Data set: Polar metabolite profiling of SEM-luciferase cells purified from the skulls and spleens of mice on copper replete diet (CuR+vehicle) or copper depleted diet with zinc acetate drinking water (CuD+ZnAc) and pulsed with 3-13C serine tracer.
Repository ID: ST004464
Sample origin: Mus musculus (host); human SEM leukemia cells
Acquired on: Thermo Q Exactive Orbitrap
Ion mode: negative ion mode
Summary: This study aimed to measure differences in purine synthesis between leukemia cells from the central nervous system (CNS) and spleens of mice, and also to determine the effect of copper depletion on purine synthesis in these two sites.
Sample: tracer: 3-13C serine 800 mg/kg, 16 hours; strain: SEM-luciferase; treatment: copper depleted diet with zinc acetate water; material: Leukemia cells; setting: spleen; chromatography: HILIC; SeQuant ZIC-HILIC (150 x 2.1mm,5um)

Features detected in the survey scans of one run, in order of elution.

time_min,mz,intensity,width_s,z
2.50,457.055,4.7e5,15,-
2.50,152.036,4.6e5,42,-
2.50,115.004,4.1e5,16,-
2.50,183.984,3.9e5,17,-
2.50,284.957,3.1e5,18,-
2.52,179.001,1.8e6,39,-
2.52,186.114,1.1e6,17,-
2.52,143.072,6.5e5,33,-
2.52,222.993,4.2e5,13,-
2.52,95.986,3.4e5,10,-
2.52,269.140,2.2e5,7,-
2.54,413.943,1.6e6,23,-
2.54,165.997,9.1e5,46,-
2.54,310.003,6.5e5,11,-
2.54,223.981,5.9e5,31,-
2.54,447.004,4.9e5,13,-
2.54,138.990,4.8e5,16,-
2.54,262.975,4.1e5,16,-
2.54,646.247,3.5e5,10,-
2.54,194.987,3.4e5,23,-
2.54,123.902,3.3e5,28,-
2.54,124.003,3.0e5,15,-
2.56,178.999,1.3e6,20,-
2.56,172.958,1.1e6,6,-
2.56,468.954,1.1e6,17,-
2.56,179.003,7.3e5,28,-
2.56,221.022,6.2e5,31,-
2.56,364.992,5.4e5,15,-
2.56,130.017,4.5e5,31,-
2.56,149.993,4.4e5,8,-
2.56,116.960,3.7e5,49,-
2.56,173.082,3.0e5,16,-
2.56,78.011,2.6e5,14,-
2.58,91.022,1.8e6,9,-
2.58,178.984,1.7e6,34,-
2.58,346.051,1.3e6,10,-
2.58,193.992,5.4e5,17,-
2.58,178.051,4.7e5,13,-
2.58,492.878,4.3e5,15,-
2.58,179.005,3.8e5,15,-
2.58,229.145,3.4e5,52,-
2.58,199.134,2.4e5,9,-
2.60,322.981,1.4e6,17,-
2.60,121.983,9.3e5,21,-
2.60,384.964,6.5e5,11,-
2.60,133.017,6.4e5,29,-
2.60,399.944,6.1e5,16,-
2.60,194.007,4.5e5,9,-
2.60,192.999,4.4e5,11,-
2.60,723.521,3.9e5,24,-
2.60,218.985,3.1e5,8,-
2.62,368.967,9.1e5,15,-
2.62,80.012,8.1e5,59,-
2.62,122.995,6.2e5,23,-
2.62,148.988,5.8e5,22,-
2.62,306.966,4.2e5,18,-
2.64,111.009,1.5e6,21,-
2.64,179.989,1.5e6,28,-
2.64,200.003,1.1e6,15,-
2.64,244.946,8.8e5,17,-
2.64,268.073,2.5e5,8,-
2.66,83.014,3.0e6,9,-
2.68,180.996,1.0e6,40,-
2.68,122.003,8.4e5,32,-
2.68,169.985,3.2e5,15,-
2.69,177.997,7.5e5,17,-
2.69,224.987,7.4e5,33,-
2.69,894.590,5.6e5,16,-
2.69,84.009,4.7e5,25,-
2.71,170.010,7.5e5,14,-
2.71,117.056,4.5e5,11,-
2.71,151.994,4.0e5,15,-
2.71,98.025,3.8e5,9,-
2.71,144.031,3.7e5,14,-
2.73,260.923,3.5e6,20,-
2.73,490.882,2.3e6,16,-
2.73,442.933,2.1e6,13,-
2.73,209.003,1.5e6,9,-
2.73,172.958,7.9e5,11,-
2.73,137.998,7.4e5,39,-
2.73,173.018,6.3e5,25,-
2.73,132.057,5.3e5,6,-
2.75,120.009,2.0e6,44,-
2.75,123.999,2.0e6,17,-
2.75,202.109,9.9e5,14,-
2.75,149.994,8.0e5,16,-
2.75,482.255,5.6e5,7,-
2.75,521.993,4.9e5,11,-
2.75,219.969,4.7e5,29,-
2.75,176.039,4.3e5,10,-
2.77,168.967,2.2e6,23,-
2.77,488.912,6.0e5,10,-
2.77,156.989,5.5e5,9,-
2.77,187.965,4.9e5,5,-
2.77,87.045,4.8e5,7,-
2.79,216.933,1.9e6,15,-
2.79,392.987,1.0e6,17,-
2.79,199.961,7.8e5,16,-
2.79,100.953,7.3e5,8,-
2.79,279.993,6.3e5,7,-
